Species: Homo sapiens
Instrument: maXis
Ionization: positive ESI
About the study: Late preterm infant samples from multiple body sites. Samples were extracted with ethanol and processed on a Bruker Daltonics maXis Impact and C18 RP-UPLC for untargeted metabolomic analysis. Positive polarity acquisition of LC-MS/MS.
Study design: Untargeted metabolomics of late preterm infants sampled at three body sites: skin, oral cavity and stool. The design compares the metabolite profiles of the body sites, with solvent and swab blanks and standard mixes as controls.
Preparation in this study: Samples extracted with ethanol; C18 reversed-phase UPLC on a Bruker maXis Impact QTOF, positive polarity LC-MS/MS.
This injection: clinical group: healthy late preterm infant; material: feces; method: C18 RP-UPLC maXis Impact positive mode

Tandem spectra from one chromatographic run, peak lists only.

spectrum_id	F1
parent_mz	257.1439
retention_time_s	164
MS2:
(79.057,5)
(84.083,5)
(86.098,5)
(105.072,38)
(107.051,9)
(112.114,5)
(121.067,4)
(122.036,4)
(123.046,3)
(123.084,5)
(124.055,4)
(128.063,4)
(129.072,4)
(133.068,38)
(135.084,4)
(137.062,100)
(138.066,9)
(156.084,8)
(158.123,5)
(163.077,4)
(165.094,9)
(175.079,4)
$$$$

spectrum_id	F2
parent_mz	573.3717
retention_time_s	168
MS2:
(86.098,21)
(130.052,17)
(147.080,63)
(148.084,5)
(170.049,6)
(173.132,9)
(199.185,78)
(200.189,12)
(201.127,13)
(227.180,80)
(228.184,9)
(230.118,9)
(231.102,11)
(248.130,100)
(249.133,11)
(326.251,12)
(329.189,10)
(337.113,5)
(347.199,14)
(365.145,7)
(427.299,7)
(573.372,5)
$$$$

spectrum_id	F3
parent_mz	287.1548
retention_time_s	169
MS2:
(86.025,4)
(103.056,6)
(105.072,5)
(107.051,20)
(112.115,3)
(132.032,16)
(135.083,14)
(142.090,3)
(152.050,3)
(154.065,4)
(163.079,25)
(165.060,3)
(167.074,100)
(168.079,9)
(180.081,6)
(193.090,7)
(195.105,16)
$$$$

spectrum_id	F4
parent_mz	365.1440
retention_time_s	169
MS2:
(99.057,20)
(107.051,88)
(114.045,28)
(127.052,25)
(130.068,78)
(132.046,19)
(132.084,25)
(134.063,19)
(136.079,61)
(146.064,77)
(157.079,100)
(158.064,65)
(159.095,55)
(175.091,61)
(206.097,32)
(221.095,27)
(241.090,33)
(242.097,31)
(293.134,20)
(320.147,36)
(348.143,70)
(365.146,18)
$$$$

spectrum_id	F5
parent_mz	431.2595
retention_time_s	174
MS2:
(86.098,53)
(87.102,4)
(155.121,10)
(183.116,3)
(201.128,100)
(202.130,10)
(203.143,26)
(229.123,22)
$$$$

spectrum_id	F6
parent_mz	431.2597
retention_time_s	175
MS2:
(86.098,60)
(87.101,4)
(155.121,12)
(183.117,3)
(185.170,8)
(201.128,100)
(202.131,9)
(203.144,26)
(204.150,3)
(213.163,5)
(229.123,21)
(229.161,4)
$$$$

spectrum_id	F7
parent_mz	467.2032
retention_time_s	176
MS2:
(86.099,26)
(130.066,14)
(144.084,62)
(148.063,23)
(153.132,21)
(156.085,57)
(158.100,100)
(159.101,29)
(168.084,22)
(169.082,12)
(170.100,20)
(178.089,13)
(183.097,26)
(184.079,20)
(185.113,25)
(214.090,14)
(216.108,22)
(231.117,12)
(234.139,87)
(235.141,14)
(288.064,12)
(377.158,22)
$$$$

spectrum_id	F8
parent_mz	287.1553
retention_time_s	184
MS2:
(103.057,5)
(105.072,10)
(107.053,30)
(109.066,4)
(121.068,7)
(123.046,4)
(128.075,14)
(131.051,6)
(135.086,16)
(146.064,4)
(156.082,4)
(163.078,20)
(167.075,100)
(168.079,5)
(169.080,12)
(175.091,5)
(180.085,7)
(195.106,20)
(199.069,6)
(217.080,13)
(235.089,12)
(236.095,5)
$$$$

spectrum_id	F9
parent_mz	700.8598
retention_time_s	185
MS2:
(126.058,22)
(138.058,100)
(139.061,8)
(144.069,12)
(168.070,52)
(169.073,5)
(181.102,8)
(186.081,30)
(199.113,12)
(199.185,6)
(204.092,57)
(205.096,5)
(246.151,11)
(294.188,11)
(312.200,9)
(366.148,35)
(367.152,5)
(427.230,6)
(444.256,94)
(445.259,24)
(670.429,22)
(671.432,8)
$$$$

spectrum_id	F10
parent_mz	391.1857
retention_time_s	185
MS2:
(100.024,13)
(107.052,16)
(130.069,24)
(132.083,10)
(136.080,24)
(143.077,9)
(144.084,92)
(145.086,8)
(146.031,14)
(154.069,28)
(156.084,16)
(171.096,36)
(182.064,83)
(183.068,9)
(183.096,28)
(199.091,10)
(233.066,39)
(256.113,11)
(317.136,14)
(362.158,100)
(363.163,17)
(374.158,10)
$$$$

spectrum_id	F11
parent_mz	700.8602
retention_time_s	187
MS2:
(126.058,23)
(138.058,100)
(139.061,8)
(144.069,12)
(168.070,61)
(169.073,6)
(181.104,10)
(186.081,36)
(199.113,12)
(204.092,62)
(205.095,7)
(246.151,12)
(249.119,7)
(294.190,13)
(312.200,8)
(366.149,30)
(367.151,7)
(427.232,7)
(444.257,97)
(445.257,21)
(670.430,18)
(671.428,7)
$$$$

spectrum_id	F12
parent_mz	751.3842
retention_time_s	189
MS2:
(126.058,20)
(138.058,100)
(139.062,9)
(144.069,10)
(168.070,62)
(169.073,6)
(181.102,6)
(186.081,32)
(199.113,9)
(204.092,66)
(205.095,6)
(294.189,10)
(312.200,9)
(366.148,46)
(367.152,8)
(426.245,9)
(520.361,6)
(528.281,5)
(538.373,5)
(545.306,82)
(546.308,24)
(547.310,5)
$$$$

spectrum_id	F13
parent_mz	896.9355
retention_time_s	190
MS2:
(126.058,13)
(138.058,90)
(139.062,8)
(167.039,10)
(168.070,79)
(169.073,8)
(186.080,37)
(197.049,8)
(204.092,78)
(205.095,9)
(274.099,80)
(275.102,12)
(292.110,32)
(312.198,8)
(366.148,96)
(367.151,17)
(545.305,100)
(546.309,26)
(770.357,15)
(770.861,12)
(771.478,53)
(772.479,25)
$$$$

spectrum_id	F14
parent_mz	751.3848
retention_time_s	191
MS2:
(126.058,20)
(138.058,100)
(139.062,9)
(144.069,10)
(168.070,59)
(169.073,6)
(181.102,6)
(186.081,31)
(199.113,10)
(199.186,5)
(204.092,62)
(205.095,6)
(294.189,11)
(312.199,9)
(366.149,42)
(367.152,7)
(426.245,10)
(520.362,5)
(528.282,5)
(538.372,5)
(545.306,78)
(546.308,23)
$$$$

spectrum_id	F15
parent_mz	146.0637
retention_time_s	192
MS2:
(90.048,6)
(91.056,100)
(92.060,9)
(95.051,4)
(105.040,6)
(117.060,59)
(118.068,72)
(119.071,6)
$$$$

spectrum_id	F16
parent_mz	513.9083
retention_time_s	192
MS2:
(86.098,39)
(126.058,17)
(129.106,30)
(130.069,10)
(138.058,78)
(144.071,12)
(157.137,15)
(168.069,20)
(181.054,100)
(182.060,17)
(185.133,15)
(186.084,11)
(199.187,19)
(204.093,17)
(223.115,11)
(229.112,30)
(267.163,72)
(268.167,15)
(337.113,15)
(495.203,11)
(511.192,11)
(511.281,11)
$$$$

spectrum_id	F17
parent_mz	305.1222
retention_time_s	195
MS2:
(85.030,4)
(86.098,5)
(100.024,38)
(105.003,14)
(118.069,7)
(130.067,20)
(132.085,11)
(142.067,6)
(144.085,11)
(146.031,100)
(146.064,36)
(147.033,7)
(147.067,5)
(148.027,5)
(155.122,8)
(159.096,33)
(160.080,3)
(160.100,4)
(170.065,10)
(188.076,31)
(241.103,4)
(259.115,5)
$$$$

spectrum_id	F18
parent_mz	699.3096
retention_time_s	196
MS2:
(130.068,100)
(131.072,10)
(132.084,4)
(350.159,59)
(351.163,13)
$$$$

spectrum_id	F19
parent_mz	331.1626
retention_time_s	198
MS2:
(105.036,26)
(129.072,8)
(137.063,48)
(149.064,100)
(150.068,10)
(151.079,28)
(157.070,7)
(161.065,8)
(163.079,8)
(167.090,7)
(189.098,12)
(193.070,7)
(195.086,18)
(221.067,9)
(221.102,12)
(225.098,12)
(227.114,24)
(253.092,23)
(253.130,16)
(255.109,10)
(267.110,8)
(285.119,14)
$$$$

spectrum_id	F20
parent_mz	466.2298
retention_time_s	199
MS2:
(86.100,11)
(130.069,36)
(132.086,25)
(144.085,100)
(145.087,13)
(153.131,15)
(156.081,11)
(158.088,43)
(159.093,13)
(170.065,32)
(171.070,10)
(176.060,65)
(177.060,11)
(181.055,37)
(249.119,19)
(267.163,16)
(273.169,12)
(301.163,86)
(302.162,13)
(307.136,66)
(308.137,14)
(466.230,17)
$$$$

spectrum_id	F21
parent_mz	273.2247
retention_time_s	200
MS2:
(84.083,100)
(85.087,7)
(86.098,3)
(105.036,3)
(129.106,5)
(130.089,79)
(131.093,5)
(147.117,36)
(169.079,3)
(174.027,3)
(210.192,8)
(273.224,6)
$$$$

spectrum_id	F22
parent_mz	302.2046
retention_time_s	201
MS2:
(69.071,4)
(86.027,4)
(86.098,3)
(96.083,22)
(112.115,8)
(132.032,14)
(142.090,100)
(143.093,5)
(160.101,13)
(188.097,27)
(256.198,9)
$$$$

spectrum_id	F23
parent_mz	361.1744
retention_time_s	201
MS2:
(105.037,34)
(107.052,24)
(129.072,23)
(137.063,29)
(151.080,22)
(157.069,28)
(161.064,37)
(163.080,62)
(167.075,100)
(181.091,61)
(189.097,46)
(225.098,21)
(233.091,23)
(234.098,37)
(248.114,50)
(253.091,23)
(255.106,26)
(283.105,22)
(285.120,25)
(287.144,30)
(289.105,27)
(315.128,32)
$$$$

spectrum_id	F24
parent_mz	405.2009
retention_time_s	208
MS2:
(86.099,3)
(107.051,3)
(120.084,4)
(121.069,4)
(131.052,5)
(133.068,5)
(136.079,12)
(161.064,14)
(163.079,12)
(167.075,100)
(168.078,11)
(175.081,4)
(179.075,3)
(181.090,7)
(187.082,3)
(193.090,11)
(203.097,6)
(205.093,3)
(217.115,3)
(219.108,4)
(245.110,16)
(273.106,13)
$$$$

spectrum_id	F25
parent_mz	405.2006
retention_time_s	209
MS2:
(86.097,18)
(107.052,43)
(136.080,23)
(144.083,43)
(154.069,19)
(163.081,25)
(167.074,90)
(168.078,14)
(171.095,13)
(175.100,13)
(179.075,12)
(182.064,53)
(193.066,15)
(203.097,20)
(217.115,17)
(245.109,100)
(273.104,39)
(281.087,23)
(282.094,30)
(362.155,27)
(388.135,25)
(403.302,15)
$$$$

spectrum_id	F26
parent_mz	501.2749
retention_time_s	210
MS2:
(86.098,24)
(103.126,10)
(213.169,12)
(227.185,3)
(255.181,5)
(273.192,5)
(284.208,4)
(340.270,4)
(357.300,17)
(358.301,4)
(367.286,4)
(368.269,12)
(369.272,4)
(385.295,73)
(386.298,26)
(403.305,100)
(404.309,29)
(405.313,3)
$$$$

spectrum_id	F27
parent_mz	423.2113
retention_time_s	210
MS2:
(107.053,4)
(131.052,4)
(145.067,6)
(151.080,4)
(161.063,8)
(163.080,8)
(167.074,100)
(168.079,16)
(173.065,9)
(174.067,11)
(180.994,5)
(181.089,5)
(183.096,5)
(187.080,4)
(191.074,5)
(193.091,15)
(205.091,6)
(206.094,9)
(217.092,5)
(218.097,9)
(219.104,5)
(423.207,4)
$$$$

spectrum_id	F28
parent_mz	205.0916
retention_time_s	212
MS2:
(102.050,18)
(105.073,12)
(115.057,100)
(117.071,22)
(119.090,8)
(130.046,22)
(131.052,8)
(131.090,8)
(133.092,9)
(134.101,9)
(143.077,13)
(144.085,37)
(145.069,40)
(146.066,10)
(147.048,47)
(149.099,8)
(155.064,44)
(173.065,8)
(175.044,31)
(189.047,8)
(190.068,29)
(190.163,23)
$$$$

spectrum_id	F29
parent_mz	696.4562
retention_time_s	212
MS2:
(87.046,4)
(89.062,50)
(90.065,4)
(131.072,7)
(133.090,100)
(134.092,7)
(175.100,6)
(177.117,47)
(178.121,4)
(221.144,11)
(248.145,7)
(265.173,5)
(309.199,4)
(353.231,3)
(511.234,4)
(549.178,3)
(679.429,23)
(680.433,10)
(696.455,19)
$$$$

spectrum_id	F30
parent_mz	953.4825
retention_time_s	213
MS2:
(126.058,11)
(138.059,64)
(167.038,8)
(168.070,69)
(186.082,25)
(197.049,7)
(204.092,67)
(205.096,7)
(227.182,8)
(256.089,8)
(274.100,89)
(275.103,12)
(292.111,32)
(366.150,100)
(367.153,18)
(545.308,78)
(546.309,20)
(651.461,9)
(658.395,8)
(884.569,64)
(885.572,31)
(886.573,9)
$$$$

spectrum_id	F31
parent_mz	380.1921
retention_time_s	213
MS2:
(120.083,5)
(150.071,12)
(248.146,100)
(249.149,15)
$$$$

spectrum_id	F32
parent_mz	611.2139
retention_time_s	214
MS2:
(85.031,7)
(129.058,5)
(153.023,13)
(177.059,8)
(195.035,6)
(263.063,5)
(301.079,4)
(303.095,100)
(304.099,18)
$$$$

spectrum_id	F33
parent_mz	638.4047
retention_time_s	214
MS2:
(183.155,18)
(186.129,27)
(211.151,15)
(214.125,23)
(215.145,100)
(216.149,12)
(311.181,17)
(328.233,4)
(424.268,5)
(425.288,22)
(426.290,4)
$$$$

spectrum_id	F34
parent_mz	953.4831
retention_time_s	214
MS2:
(126.058,12)
(138.059,64)
(167.039,13)
(168.071,74)
(186.081,25)
(204.093,72)
(205.096,8)
(227.183,10)
(256.090,10)
(274.100,84)
(275.103,10)
(292.111,35)
(303.094,13)
(366.150,100)
(367.154,18)
(545.308,76)
(546.311,24)
(651.460,9)
(658.396,8)
(884.570,60)
(885.571,28)
(886.576,10)
$$$$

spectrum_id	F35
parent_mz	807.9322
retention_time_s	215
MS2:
(126.058,16)
(138.059,100)
(139.062,8)
(144.070,9)
(168.071,68)
(169.074,6)
(186.081,30)
(199.113,4)
(204.093,65)
(205.096,7)
(227.182,12)
(294.190,7)
(312.201,8)
(340.269,5)
(366.150,60)
(367.153,10)
(426.248,7)
(538.375,5)
(545.308,69)
(546.311,20)
(651.461,6)
(658.394,8)
$$$$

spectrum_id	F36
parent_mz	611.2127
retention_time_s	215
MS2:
(85.031,7)
(129.058,5)
(153.022,15)
(177.059,9)
(195.034,6)
(263.063,5)
(301.079,25)
(302.083,4)
(303.094,100)
(304.098,17)
$$$$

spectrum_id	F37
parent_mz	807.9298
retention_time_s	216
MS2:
(126.058,19)
(138.059,100)
(139.062,8)
(144.069,9)
(168.070,63)
(169.074,5)
(186.081,28)
(199.113,6)
(204.092,65)
(205.095,7)
(227.182,12)
(294.188,9)
(312.199,8)
(340.270,5)
(366.149,52)
(367.152,10)
(426.245,6)
(545.306,68)
(546.310,18)
(547.310,5)
(651.457,5)
(658.396,8)
$$$$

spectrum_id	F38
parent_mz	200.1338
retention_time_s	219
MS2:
(84.047,12)
(95.088,21)
(96.083,19)
(100.078,6)
(110.063,6)
(112.078,5)
(112.115,60)
(121.092,8)
(136.116,42)
(137.120,4)
(140.112,4)
(154.127,100)
(155.131,9)
(158.123,8)
(200.133,5)
$$$$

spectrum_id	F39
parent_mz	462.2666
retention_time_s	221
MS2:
(70.068,4)
(84.083,6)
(86.099,8)
(103.057,4)
(116.110,5)
(120.084,100)
(121.087,10)
(129.106,15)
(157.102,17)
(158.122,7)
(165.106,4)
(185.097,8)
(223.115,11)
(226.162,17)
(237.154,4)
(258.169,4)
(276.143,4)
(295.187,6)
(313.195,11)
(424.231,7)
(442.259,4)
(460.269,9)
$$$$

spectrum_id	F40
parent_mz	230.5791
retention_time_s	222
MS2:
(77.041,8)
(95.052,10)
(105.037,100)
(106.040,11)
(133.035,3)
(149.064,55)
(150.067,8)
(160.997,10)
(163.033,4)
(179.007,21)
(197.018,40)
(198.021,3)
(215.030,60)
(216.033,5)
$$$$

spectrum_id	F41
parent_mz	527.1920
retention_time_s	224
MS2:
(153.060,9)
(155.075,4)
(181.055,100)
(182.059,10)
(185.087,23)
(199.066,5)
(325.102,6)
$$$$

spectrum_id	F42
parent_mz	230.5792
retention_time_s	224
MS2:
(77.042,6)
(95.052,10)
(105.037,100)
(106.040,10)
(149.064,51)
(150.068,5)
(160.996,11)
(163.033,4)
(179.008,25)
(181.045,3)
(197.019,39)
(215.029,64)
(216.034,5)
$$$$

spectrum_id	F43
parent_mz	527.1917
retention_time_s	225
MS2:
(153.059,10)
(154.066,3)
(155.075,4)
(181.055,100)
(182.059,10)
(185.087,24)
(199.066,4)
(325.102,5)
$$$$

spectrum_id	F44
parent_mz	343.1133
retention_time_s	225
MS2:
(86.099,14)
(105.037,100)
(106.040,8)
(110.075,6)
(120.086,6)
(123.048,5)
(130.069,5)
(132.106,13)
(137.064,7)
(140.051,13)
(149.064,28)
(150.990,7)
(153.060,7)
(163.080,74)
(164.083,5)
(171.070,5)
(181.054,88)
(182.059,8)
(195.014,5)
(215.029,6)
(239.009,6)
(283.035,23)
$$$$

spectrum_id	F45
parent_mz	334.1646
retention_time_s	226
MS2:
(105.037,19)
(130.069,100)
(131.073,11)
(144.086,39)
(145.089,3)
(146.065,4)
(149.065,29)
(150.067,3)
(176.076,14)
(179.008,3)
(188.076,10)
(197.019,6)
(215.029,11)
(230.077,9)
(255.121,9)
(257.115,4)
(267.062,4)
(285.073,7)
(332.223,6)
$$$$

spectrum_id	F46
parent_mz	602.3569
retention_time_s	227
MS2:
(86.099,11)
(102.058,8)
(132.106,7)
(197.134,6)
(201.130,100)
(202.133,10)
(215.146,14)
(229.125,77)
(230.129,9)
(243.142,9)
(245.194,11)
(330.175,4)
(358.172,57)
(359.175,11)
(471.259,6)
$$$$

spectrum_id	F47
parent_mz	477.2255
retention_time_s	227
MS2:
(99.083,5)
(197.067,5)
(199.080,18)
(211.081,23)
(213.097,11)
(219.086,5)
(223.082,33)
(224.087,5)
(225.097,12)
(233.098,5)
(237.098,38)
(238.102,11)
(251.116,20)
(261.135,20)
(262.140,5)
(265.149,9)
(267.129,5)
(267.165,9)
(279.146,96)
(280.150,24)
(297.157,100)
(298.160,20)
$$$$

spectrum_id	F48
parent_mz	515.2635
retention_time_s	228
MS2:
(85.031,4)
(103.042,8)
(107.052,5)
(107.089,14)
(109.067,4)
(121.105,10)
(127.043,16)
(133.105,100)
(134.109,11)
(135.083,12)
(137.100,73)
(138.103,7)
(145.053,13)
(149.136,22)
(151.043,10)
(173.138,12)
(184.083,5)
(185.084,4)
(191.149,84)
(192.153,15)
(209.162,10)
(305.143,11)
$$$$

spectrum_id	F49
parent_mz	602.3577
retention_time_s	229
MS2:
(86.099,13)
(102.059,10)
(120.084,6)
(132.105,9)
(183.115,4)
(184.081,4)
(188.098,5)
(197.134,8)
(201.130,100)
(202.132,13)
(215.146,13)
(229.126,72)
(230.129,9)
(243.141,9)
(245.194,12)
(302.204,8)
(358.171,56)
(359.174,8)
(360.143,5)
(369.199,4)
(374.164,4)
(388.140,5)
$$$$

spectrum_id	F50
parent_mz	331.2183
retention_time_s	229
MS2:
(105.036,28)
(121.069,4)
(130.070,4)
(149.064,100)
(150.068,9)
(172.105,4)
(227.125,4)
(240.102,4)
(241.104,5)
(255.121,27)
(329.202,6)
(331.220,67)
$$$$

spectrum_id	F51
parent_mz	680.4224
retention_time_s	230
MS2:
(86.098,16)
(130.054,34)
(131.085,10)
(147.081,85)
(148.083,5)
(159.082,7)
(170.050,8)
(201.129,6)
(230.121,14)
(231.105,13)
(248.132,100)
(249.134,11)
(329.194,5)
(337.117,6)
(347.202,9)
(350.229,9)
(365.147,17)
(371.745,6)
(378.156,11)
(450.782,7)
(525.330,7)
(624.401,5)
$$$$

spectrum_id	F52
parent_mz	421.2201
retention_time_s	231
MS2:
(149.064,8)
(180.996,4)
(181.052,3)
(243.095,85)
(244.099,21)
(245.106,4)
(257.111,6)
(378.165,100)
(379.167,18)
(380.169,4)
$$$$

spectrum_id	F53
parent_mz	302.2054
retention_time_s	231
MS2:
(86.026,37)
(96.084,11)
(99.083,4)
(104.037,6)
(112.115,19)
(124.080,5)
(132.033,100)
(133.036,4)
(142.090,36)
(158.123,6)
(160.102,4)
(188.098,8)
(256.199,14)
$$$$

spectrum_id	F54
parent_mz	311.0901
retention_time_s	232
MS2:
(92.052,19)
(108.047,34)
(127.054,3)
(141.057,3)
(154.066,10)
(155.073,8)
(156.016,41)
(156.082,100)
(157.085,7)
(173.063,7)
(218.030,8)
(230.087,4)
(245.111,13)
(311.090,19)
$$$$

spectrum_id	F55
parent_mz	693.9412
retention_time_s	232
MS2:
(141.107,13)
(169.102,15)
(169.138,14)
(183.155,49)
(186.129,100)
(187.133,11)
(197.135,20)
(211.150,31)
(214.125,29)
(244.172,11)
(310.224,11)
(311.091,8)
(311.181,9)
(341.228,58)
(342.231,12)
(482.312,39)
(482.813,22)
(510.309,14)
(587.385,25)
(587.884,17)
(623.393,9)
(654.401,8)
$$$$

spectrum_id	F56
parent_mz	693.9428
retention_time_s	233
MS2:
(127.090,8)
(141.107,11)
(169.102,13)
(169.138,16)
(183.155,49)
(186.130,100)
(187.132,9)
(197.134,21)
(211.150,30)
(214.126,28)
(244.173,15)
(310.221,11)
(311.182,9)
(341.229,54)
(342.232,12)
(407.277,8)
(482.312,38)
(482.814,20)
(510.306,13)
(587.384,21)
(587.886,15)
(623.394,10)
$$$$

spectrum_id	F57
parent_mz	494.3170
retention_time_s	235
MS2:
(73.031,15)
(80.058,18)
(86.099,12)
(87.047,11)
(89.063,92)
(102.071,39)
(121.068,9)
(124.085,19)
(133.090,100)
(134.095,12)
(146.100,12)
(149.064,9)
(155.104,8)
(159.101,12)
(170.067,42)
(177.118,32)
(233.088,10)
(255.121,10)
(297.133,11)
(313.094,9)
(491.275,16)
(492.275,8)
$$$$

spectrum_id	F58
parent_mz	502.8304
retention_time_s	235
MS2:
(80.057,7)
(86.098,12)
(87.047,6)
(89.062,64)
(102.073,13)
(120.083,6)
(121.069,7)
(124.084,9)
(133.090,100)
(144.082,13)
(155.106,11)
(159.097,6)
(166.095,7)
(177.118,36)
(184.079,7)
(201.129,16)
(221.142,7)
(233.083,9)
(259.119,16)
(277.112,11)
(360.144,11)
(501.270,6)
$$$$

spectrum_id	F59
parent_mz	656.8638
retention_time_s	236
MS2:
(84.083,4)
(86.099,16)
(120.084,100)
(121.087,8)
(129.106,10)
(177.108,37)
(178.111,4)
(201.130,50)
(202.134,6)
(205.105,15)
(229.126,34)
(230.130,4)
(253.127,13)
(274.112,4)
(276.179,6)
(292.138,9)
(342.214,17)
(343.215,4)
(489.286,4)
(515.300,5)
(549.282,4)
(572.320,5)
$$$$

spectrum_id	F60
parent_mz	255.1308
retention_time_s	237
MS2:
(77.042,6)
(93.073,7)
(95.054,8)
(95.088,7)
(105.037,74)
(105.073,4)
(109.105,8)
(121.033,16)
(123.085,8)
(130.069,6)
(133.105,5)
(139.092,5)
(149.065,100)
(150.066,6)
(151.081,7)
(155.112,10)
(159.121,4)
(164.103,4)
(169.089,8)
(178.118,4)
(221.172,11)
(253.196,7)
$$$$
